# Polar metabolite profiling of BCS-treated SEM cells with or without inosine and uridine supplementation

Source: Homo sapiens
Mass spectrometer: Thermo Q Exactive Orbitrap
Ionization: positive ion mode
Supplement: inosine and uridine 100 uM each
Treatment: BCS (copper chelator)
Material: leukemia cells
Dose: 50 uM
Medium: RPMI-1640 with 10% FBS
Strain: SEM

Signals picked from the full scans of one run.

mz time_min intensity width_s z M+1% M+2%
120.065 3.10 1.7e5 22 - - -
137.071 3.12 5.2e5 17 - - -
202.107 3.12 3.9e5 46 - - -
139.086 3.12 3.4e5 18 - - -
202.180 3.12 3.2e5 26 - - -
412.936 3.12 3.2e5 46 - - -
445.730 3.14 3.7e5 32 - - -
139.050 3.14 2.8e5 24 - - -
449.980 3.14 2.8e5 18 - - -
146.117 3.14 1.6e5 17 - - -
211.088 3.14 1.2e5 13 - - -
708.487 3.14 1.2e5 11 - - -
186.089 3.15 2.1e5 13 - - -
355.220 3.15 1.9e5 20 - - -
245.065 3.15 1.5e5 6 - - -
411.944 3.17 3.7e5 41 - - -
517.305 3.17 1.7e5 21 - - -
722.507 3.17 1.6e5 24 - - -
343.295 3.17 1.5e5 18 - - -
793.591 3.17 1.4e5 11 - - -
251.046 3.17 1.2e5 11 - - -
691.433 3.17 1.2e5 10 - - -
71.939 3.19 3.5e5 31 - - -
445.936 3.19 3.5e5 46 - - -
302.050 3.19 3.2e5 16 - - -
184.097 3.19 2.0e5 39 - - -
180.175 3.19 1.5e5 8 - - -
153.091 3.19 1.2e5 11 - - -
502.041 3.21 4.0e5 9 - - -
399.748 3.21 1.9e5 22 - - -
821.533 3.21 1.4e5 7 - - -
518.819 3.23 1.8e5 6 - - -
310.110 3.23 1.7e5 16 - - -
733.481 3.23 1.6e5 20 - - -
428.951 3.25 3.4e5 36 - - -
354.120 3.25 3.3e5 49 - - -
198.087 3.25 3.0e5 44 - - -
477.309 3.25 2.1e5 14 - - -
73.076 3.25 1.7e5 16 - - -
190.107 3.25 1.6e5 18 - - -
72.050 3.25 1.5e5 45 - - -
192.159 3.25 1.3e5 6 - - -
90.547 3.25 1.3e5 7 - - -
214.090 3.27 2.4e5 47 - - -
183.076 3.27 1.5e5 7 - - -
247.088 3.27 1.5e5 13 - - -
777.505 3.27 1.2e5 8 - - -
171.084 3.29 2.2e5 18 - - -
692.556 3.29 1.4e5 23 - - -
230.248 3.29 1.4e5 10 - - -
869.942 3.29 1.2e5 8 - - -
87.399 3.31 2.5e5 22 - - -
852.043 3.31 2.4e5 8 - - -
843.945 3.31 2.1e5 46 - - -
873.554 3.31 1.9e5 14 - - -
150.055 3.31 1.2e5 28 - - -
435.939 3.31 1.1e5 17 - - -
228.159 3.31 1.0e5 9 - - -
213.087 3.33 8.5e5 49 - - -
253.191 3.33 3.4e5 21 - - -
245.095 3.33 1.9e5 43 - - -
71.939 3.35 3.7e5 10 - - -
359.108 3.35 2.6e5 17 - - -
309.126 3.35 2.1e5 51 - - -
720.467 3.35 1.4e5 8 - - -
152.070 3.37 3.5e5 17 - - -
290.086 3.37 1.9e5 11 - - -
731.540 3.37 1.2e5 16 - - -
231.097 3.38 3.5e5 24 - - -
147.091 3.38 1.4e5 40 - - -
215.139 3.38 1.4e5 14 - - -
314.146 3.38 1.3e5 18 - - -
315.087 3.38 1.1e5 12 - - -
841.947 3.40 7.6e5 48 - - -
491.983 3.40 5.8e5 133 - - -
414.235 3.40 2.4e5 17 - - -
845.438 3.40 1.8e5 78 - - -
414.050 3.40 1.4e5 9 - - -
364.989 3.42 2.6e5 18 - - -
218.138 3.42 2.4e5 16 - - -
337.031 3.42 2.3e5 17 - - -
174.076 3.42 2.1e5 48 - - -
171.076 3.42 2.1e5 26 - - -
733.981 3.42 1.4e5 10 - - -
276.143 3.42 1.3e5 23 - - -
322.294 3.42 1.3e5 6 - - -
126.055 3.42 1.2e5 33 - - -
719.540 3.42 1.1e5 28 - - -
681.481 3.42 1.1e5 21 - - -
235.007 3.44 4.4e5 14 - - -
95.060 3.44 1.6e5 26 - - -
252.034 3.44 1.3e5 8 - - -
820.620 3.44 1.0e5 8 - - -
186.076 3.46 5.9e5 25 - - -
168.065 3.46 3.6e5 26 - - -
234.011 3.46 1.2e5 8 - - -
312.325 3.46 1.2e5 11 - - -
200.055 3.46 1.2e5 12 - - -
125.090 3.46 1.1e5 13 - - -
131.034 3.48 7.0e5 13 - - -
271.092 3.48 1.6e5 36 - - -
255.043 3.50 6.2e5 10 - - -
166.097 3.50 3.5e5 38 - - -
403.119 3.50 1.4e5 39 - - -
498.310 3.50 1.2e5 13 - - -
492.985 3.50 1.2e5 60 - - -
128.042 3.50 1.2e5 9 - - -
127.086 3.52 4.6e5 18 - - -
164.055 3.52 1.7e5 10 - - -
260.185 3.52 1.4e5 15 - - -
540.833 3.52 1.3e5 5 - - -
129.104 3.54 6.8e5 5 - - -
112.087 3.54 2.5e5 11 - - -
98.071 3.54 1.9e5 15 - - -
745.592 3.54 1.3e5 17 - - -
446.003 3.56 3.1e5 30 - - -
90.108 3.56 1.9e5 22 - - -
159.113 3.56 1.2e5 24 - - -
308.097 3.56 1.2e5 34 - - -
413.783 3.58 3.2e5 24 - - -
155.045 3.58 2.6e5 23 - - -
212.055 3.58 2.3e5 16 - - -
332.330 3.58 2.2e5 46 - - -
156.065 3.58 2.0e5 60 - - -
310.110 3.58 1.4e5 32 - - -
261.130 3.58 1.3e5 23 - - -
791.624 3.60 1.2e5 13 - - -
138.055 3.60 1.1e5 28 - - -
721.505 3.60 1.1e5 7 - - -
90.218 3.60 9.0e4 16 - - -
172.060 3.61 5.8e5 20 - - -
304.299 3.61 3.3e5 21 - - -
355.219 3.61 1.5e5 7 - - -
206.083 3.61 1.4e5 13 - - -
314.341 3.61 1.1e5 9 - - -
128.107 3.61 1.0e5 44 - - -
362.156 3.61 9.4e4 14 - - -
215.102 3.63 1.3e5 37 - - -
537.192 3.63 1.3e5 10 - - -
818.929 3.63 1.0e5 8 - - -
152.034 3.63 9.9e4 21 - - -
255.043 3.65 8.1e5 7 - - -
239.175 3.65 7.0e5 21 1 17 -
414.029 3.65 4.1e5 38 - - -
241.154 3.65 2.8e5 23 - - -
782.973 3.65 2.7e5 17 - - -
512.985 3.65 2.0e5 6 - - -
781.459 3.65 1.4e5 10 - - -
281.139 3.65 1.2e5 72 - - -
216.196 3.65 1.2e5 9 - - -
328.109 3.65 1.2e5 8 - - -
147.080 3.65 9.0e4 8 - - -
123.080 3.67 1.0e5 10 - - -
125.071 3.69 2.5e5 46 - - -
150.112 3.71 6.3e5 22 - - -
162.076 3.71 5.9e5 26 - - -
844.434 3.71 3.2e5 56 - - -
869.942 3.71 1.9e5 28 - - -
111.055 3.71 1.7e5 31 - - -
157.097 3.71 1.5e5 17 - - -
816.643 3.71 1.1e5 13 - - -
299.161 3.71 1.0e5 9 - - -
702.538 3.71 1.0e5 12 - - -
84.508 3.73 2.1e5 29 - - -
775.637 3.73 1.4e5 29 - - -
420.318 3.73 8.1e4 6 - - -
71.939 3.75 2.6e5 6 - - -
697.953 3.75 1.3e5 10 - - -
146.117 3.75 1.2e5 29 - - -
138.091 3.75 9.2e4 9 - - -
795.571 3.75 7.1e4 8 - - -
281.099 3.77 1.4e5 13 - - -
604.057 3.79 1.9e5 21 - - -
137.059 3.79 1.2e5 10 - - -
90.547 3.79 1.2e5 20 - - -
170.096 3.79 1.2e5 12 - - -
570.457 3.79 1.2e5 61 - - -
314.146 3.79 1.0e5 21 - - -
370.331 3.79 9.8e4 9 - - -
124.087 3.81 8.1e5 6 - - -
158.096 3.81 1.4e5 168 - - -
807.516 3.83 1.3e5 9 - - -
414.059 3.83 1.3e5 13 - - -
175.116 3.83 1.2e5 16 - - -
186.222 3.83 1.1e5 18 - - -
776.556 3.83 7.8e4 11 - - -
83.060 3.84 5.5e5 15 - - -
158.117 3.84 2.6e5 22 - - -
71.939 3.84 2.2e5 5 - - -
176.105 3.84 1.3e5 8 - - -
786.005 3.84 1.1e5 6 - - -
594.031 3.84 1.1e5 15 - - -
114.055 3.84 9.3e4 15 - - -
137.046 3.84 9.2e4 15 - - -
138.055 3.84 8.9e4 16 - - -
353.324 3.84 8.7e4 18 - - -
202.071 3.84 8.2e4 6 - - -
791.624 3.86 1.1e5 18 - - -
368.264 3.86 1.1e5 15 - - -
140.079 3.88 2.5e5 22 - - -
413.773 3.88 2.1e5 10 - - -
413.952 3.88 1.9e5 25 - - -
131.049 3.88 1.7e5 25 - - -
152.107 3.88 1.6e5 23 - - -
413.919 3.88 1.4e5 22 - - -
171.103 3.88 1.2e5 9 - - -
371.314 3.88 1.1e5 26 - - -
414.066 3.88 1.1e5 8 - - -
220.113 3.88 1.0e5 8 - - -
621.439 3.88 7.8e4 20 - - -
188.128 3.88 7.1e4 13 - - -
415.972 3.90 1.3e5 15 - - -
786.512 3.90 1.0e5 8 - - -
90.218 3.90 9.9e4 14 - - -
829.530 3.90 7.4e4 7 - - -
241.028 3.92 8.7e4 9 - - -
693.407 3.92 7.6e4 10 - - -
111.081 3.94 3.6e5 24 - - -
217.140 3.94 1.7e5 25 - - -
178.118 3.94 1.4e5 15 - - -
103.054 3.94 1.4e5 17 - - -
562.058 3.94 1.3e5 30 - - -
420.317 3.94 1.1e5 7 - - -
116.070 3.94 9.7e4 17 - - -
270.060 3.96 5.4e5 40 - - -
470.068 3.96 4.8e5 7 - - -
118.088 3.96 1.5e5 18 - - -
90.217 3.96 1.1e5 39 - - -
675.939 3.96 9.6e4 11 - - -
175.148 3.96 9.2e4 34 - - -
216.196 3.96 7.8e4 7 - - -
350.327 3.96 6.4e4 6 - - -
158.090 3.98 2.0e5 29 - - -
118.065 3.98 2.0e5 36 - - -
572.085 3.98 1.7e5 31 - - -
291.060 4.00 1.4e5 16 - - -
745.591 4.00 9.9e4 11 - - -
147.080 4.00 7.8e4 20 - - -
175.144 4.02 3.9e5 24 - - -
157.061 4.02 7.8e4 8 - - -
152.034 4.02 7.7e4 33 - - -
124.087 4.04 8.3e5 13 - - -
164.143 4.04 1.4e5 45 - - -
516.302 4.04 1.4e5 16 - - -
203.062 4.04 9.9e4 22 - - -
280.162 4.04 9.7e4 16 - - -
275.087 4.04 8.8e4 8 - - -
418.947 4.04 8.3e4 7 - - -
114.072 4.04 7.6e4 9 - - -
433.329 4.04 7.6e4 13 - - -
810.006 4.06 1.5e5 8 - - -
443.273 4.06 9.2e4 11 - - -
824.484 4.06 8.0e4 8 - - -
203.055 4.07 1.3e5 55 - - -
87.399 4.07 1.1e5 13 - - -
839.630 4.07 9.2e4 16 - - -
72.050 4.07 8.4e4 7 - - -
87.623 4.09 1.1e5 32 - - -
414.233 4.11 2.9e5 8 - - -
74.060 4.11 1.5e5 23 - - -
199.116 4.11 1.4e5 28 - - -
206.102 4.11 1.2e5 47 - - -
315.118 4.11 8.3e4 12 - - -
577.413 4.11 5.6e4 8 - - -
90.547 4.13 1.1e5 18 - - -
818.928 4.13 1.0e5 17 - - -
328.109 4.13 8.8e4 20 - - -
775.637 4.13 8.4e4 7 - - -
141.066 4.13 7.3e4 10 - - -
445.175 4.13 7.0e4 10 - - -
90.219 4.13 6.5e4 9 - - -
201.087 4.15 5.8e5 30 - - -
377.233 4.15 1.2e5 15 - - -
649.383 4.15 6.8e4 13 - - -
137.046 4.17 9.0e5 5 - - -
414.227 4.17 4.5e5 29 - - -
396.979 4.17 3.9e5 60 - - -
315.173 4.17 9.9e4 9 - - -
428.950 4.17 9.4e4 8 - - -
174.185 4.17 8.3e4 16 - - -
843.945 4.17 7.9e4 13 - - -
111.493 4.17 5.6e4 7 - - -
83.060 4.19 5.7e5 20 - - -
255.043 4.19 2.5e5 8 - - -
71.939 4.19 1.8e5 15 - - -
414.067 4.19 1.6e5 11 - - -
413.935 4.19 1.4e5 12 - - -
183.076 4.19 1.1e5 31 - - -
139.050 4.19 1.1e5 16 - - -
174.128 4.19 1.0e5 40 - - -
697.953 4.19 8.5e4 9 - - -
267.084 4.19 8.3e4 23 - - -
171.076 4.19 7.9e4 10 - - -
355.339 4.19 7.4e4 13 - - -
260.076 4.19 6.5e4 12 - - -
141.138 4.21 2.5e5 15 - - -
294.154 4.21 2.2e5 83 - - -
370.331 4.21 9.3e4 20 - - -
833.587 4.21 9.3e4 12 - - -
521.083 4.21 9.0e4 12 - - -
322.294 4.21 9.0e4 21 - - -
128.034 4.21 8.7e4 51 - - -
103.054 4.21 6.7e4 8 - - -
414.050 4.23 2.9e5 79 - - -
149.064 4.23 2.4e5 28 - - -
810.056 4.23 1.7e5 15 - - -
560.046 4.23 1.5e5 22 - - -
84.508 4.23 1.4e5 22 - - -
362.972 4.23 1.0e5 20 - - -
413.910 4.23 1.0e5 14 - - -
157.061 4.23 7.8e4 20 - - -
299.161 4.23 7.7e4 20 - - -
621.438 4.23 6.2e4 9 - - -
188.055 4.25 1.4e5 17 - - -
262.092 4.25 1.2e5 13 - - -
90.218 4.25 1.1e5 47 - - -
447.346 4.25 8.9e4 10 - - -
152.070 4.25 8.5e4 8 - - -
202.090 4.25 7.6e4 12 - - -
137.071 4.25 7.4e4 24 - - -
235.081 4.25 7.1e4 15 - - -
158.190 4.27 1.6e5 30 - - -
205.071 4.27 1.3e5 33 - - -
90.547 4.27 1.1e5 18 - - -
381.967 4.27 6.3e4 10 - - -
87.511 4.27 4.9e4 9 - - -
270.315 4.29 2.7e5 39 - - -
144.102 4.29 1.3e5 28 - - -
415.230 4.29 1.0e5 37 - - -
730.572 4.29 6.9e4 9 - - -
163.112 4.30 7.9e4 20 - - -
217.070 4.32 1.7e5 44 - - -
421.258 4.32 1.2e5 10 - - -
770.603 4.32 1.0e5 10 - - -
537.192 4.32 9.5e4 18 - - -
780.457 4.32 7.5e4 6 - - -
139.112 4.32 7.0e4 5 - - -
544.033 4.36 5.8e5 33 - - -
205.126 4.36 2.7e5 28 - - -
308.097 4.36 9.9e4 30 - - -
775.637 4.36 7.8e4 10 - - -
431.002 4.36 7.1e4 12 - - -
87.399 4.36 7.0e4 9 - - -
160.042 4.36 6.9e4 8 - - -
138.122 4.38 1.3e5 38 - - -
773.621 4.38 7.4e4 24 - - -
229.082 4.38 6.5e4 8 - - -
144.175 4.40 1.7e5 36 - - -
123.100 4.40 8.7e4 69 - - -
175.148 4.40 8.3e4 18 - - -
234.097 4.40 8.2e4 25 - - -
614.482 4.40 7.7e4 8 - - -
138.055 4.40 7.5e4 21 - - -
792.588 4.40 7.2e4 12 - - -
116.070 4.40 6.0e4 10 - - -
368.315 4.40 5.8e4 18 - - -
417.997 4.42 4.4e5 69 - - -
414.239 4.42 2.3e5 17 - - -
103.039 4.42 1.4e5 67 - - -
562.342 4.42 9.6e4 9 - - -
169.061 4.42 9.1e4 29 - - -
340.348 4.42 8.0e4 32 - - -
353.324 4.42 7.3e4 29 - - -
72.044 4.42 7.3e4 8 - - -
101.071 4.42 6.9e4 14 - - -
187.071 4.42 6.1e4 7 - - -
141.123 4.42 5.8e4 17 - - -
114.055 4.42 5.1e4 10 - - -
178.159 4.44 1.7e5 49 - - -
85.028 4.44 7.5e4 24 - - -
120.044 4.44 6.8e4 23 - - -
189.087 4.46 8.5e4 23 - - -
395.970 4.46 7.1e4 12 - - -
147.080 4.46 6.6e4 6 - - -
413.788 4.48 3.2e5 7 - - -
773.585 4.48 9.8e4 20 - - -
154.050 4.48 9.2e4 12 - - -
282.279 4.48 7.7e4 23 - - -
350.156 4.48 6.3e4 10 - - -
194.117 4.48 5.5e4 9 - - -
142.050 4.50 3.1e5 14 - - -
213.123 4.50 8.7e4 14 - - -
414.971 4.50 8.7e4 8 - - -
282.115 4.50 5.1e4 8 - - -
124.039 4.52 1.2e5 20 - - -
130.086 4.52 1.2e5 20 - - -
766.570 4.52 7.4e4 10 - - -
170.045 4.52 7.2e4 28 - - -
381.169 4.52 7.1e4 7 - - -
142.123 4.52 7.0e4 15 - - -
309.126 4.52 6.3e4 20 - - -
545.036 4.53 1.6e5 23 - - -
90.547 4.53 9.6e4 20 - - -
315.174 4.53 9.5e4 17 - - -
209.092 4.53 9.1e4 21 - - -
129.066 4.53 7.2e4 18 - - -
266.088 4.55 1.2e5 16 - - -
413.776 4.57 5.0e5 17 - - -
184.060 4.57 9.1e4 22 - - -
251.046 4.57 9.1e4 38 - - -
